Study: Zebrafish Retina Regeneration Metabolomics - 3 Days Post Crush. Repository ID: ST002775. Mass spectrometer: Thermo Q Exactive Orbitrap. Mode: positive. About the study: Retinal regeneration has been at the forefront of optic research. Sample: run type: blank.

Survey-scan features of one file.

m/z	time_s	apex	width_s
288.921	645	2.5e5	127
135.101	650	4.1e6	3
217.107	655	4.8e6	13
135.101	655	4.1e6	14
114.091	658	8.3e6	16
236.906	658	8.8e4	122
135.101	660	4.0e6	7
173.081	662	2.6e5	124
90.977	664	4.0e5	135
226.951	664	2.2e5	65
304.894	665	1.1e5	80
548.503	669	9.3e4	9
164.930	671	1.2e5	71
114.091	672	8.3e6	8
217.107	673	4.6e6	4
164.143	673	1.8e5	256
122.096	675	2.7e6	191
217.107	677	4.5e6	5
142.948	677	1.4e5	94
84.081	680	3.0e6	9
122.096	682	2.9e6	83
200.974	682	1.2e5	27
178.992	683	2.7e5	54
158.964	683	1.8e5	96
217.107	688	4.5e6	13
200.974	688	1.1e5	5
114.091	690	8.8e6	21
259.928	690	8.9e4	46
84.081	691	7.0e6	4
218.901	692	1.1e5	47
84.081	694	8.6e6	4
84.081	698	1.3e7	6
83.061	698	2.9e5	24
221.153	698	2.1e5	21
297.082	698	1.8e5	24
82.066	698	8.5e4	18
114.073	699	1.1e5	17
223.063	700	1.5e5	20
84.081	701	1.2e7	4
135.101	704	4.5e6	5
84.081	705	6.9e6	16
114.066	705	1.1e5	478
114.091	707	1.0e7	5
135.101	709	4.9e6	14
217.107	710	4.7e6	20
84.081	720	3.1e6	6
114.091	721	1.0e7	27
135.101	721	4.8e6	13
135.101	728	4.8e6	15
217.107	729	4.7e6	9
84.081	729	3.0e6	8
158.964	732	1.1e5	16
217.107	735	4.5e6	4
84.081	735	3.1e6	27
114.091	737	9.7e6	5
217.107	739	4.7e6	7
137.107	739	1.6e5	87
229.974	740	1.7e5	144
135.101	745	4.8e6	14
217.107	745	4.7e6	18
114.091	746	9.9e6	4
158.964	748	1.0e5	9
124.087	751	2.3e6	57
158.964	758	9.1e4	6
114.091	762	1.0e7	5
122.096	765	2.6e6	8
114.091	766	1.0e7	5
158.964	766	9.8e4	8
158.964	770	8.8e4	4
122.096	771	2.9e6	6
114.091	779	9.9e6	7
122.096	780	3.1e6	8
108.081	781	3.5e6	21
158.964	783	1.0e5	20
135.101	785	4.8e6	22
217.107	786	4.6e6	18
114.091	788	9.8e6	7
122.096	790	3.7e6	12
114.091	793	1.0e7	25
122.096	793	4.2e6	9
144.982	795	3.0e6	39
217.107	797	4.8e6	15
163.133	797	6.0e5	22
144.982	802	3.1e6	4
114.091	804	9.7e6	5
135.101	809	4.8e6	25
163.133	809	5.9e5	8
108.081	814	3.8e6	34
144.982	815	3.2e6	15
163.133	815	5.7e5	6
130.159	816	3.1e6	25
122.096	821	9.3e6	21
144.982	821	3.2e6	12
163.133	821	5.8e5	10
108.081	826	4.0e6	18
130.159	826	3.4e6	12
149.117	829	9.4e5	29
122.096	830	1.5e7	4
114.091	830	1.0e7	31
122.096	834	1.9e7	15
163.133	834	5.7e5	8
114.091	837	1.0e7	3
137.107	838	1.6e5	60
122.094	839	1.7e5	7
122.096	841	2.7e7	6
114.091	843	1.0e7	7
122.096	846	3.2e7	6
217.107	848	4.8e6	51
130.159	848	3.5e6	20
144.982	848	3.3e6	25
149.117	849	9.2e5	19
163.133	849	5.7e5	15
122.096	852	3.3e7	4
114.091	855	1.0e7	12
108.081	855	4.1e6	39
144.982	855	3.4e6	8
122.096	858	3.5e7	15
135.101	858	4.4e6	6
217.107	859	4.8e6	12
137.107	859	1.6e5	23
144.982	860	3.2e6	6
130.159	862	3.7e6	15
122.096	865	3.6e7	8
130.159	867	3.9e6	23
163.133	867	5.7e5	15
122.096	876	3.7e7	18
114.091	876	1.0e7	6
108.081	876	3.9e6	5
163.133	876	5.7e5	12
217.107	877	4.8e6	31
149.117	877	9.0e5	9
122.096	881	3.6e7	4
137.107	881	1.6e5	35
135.101	884	4.7e6	12
108.081	884	4.0e6	16
163.133	884	5.4e5	6
149.117	889	9.1e5	8
122.096	891	3.8e7	14
130.159	892	3.7e6	12
163.133	892	5.8e5	14
108.081	897	3.9e6	5
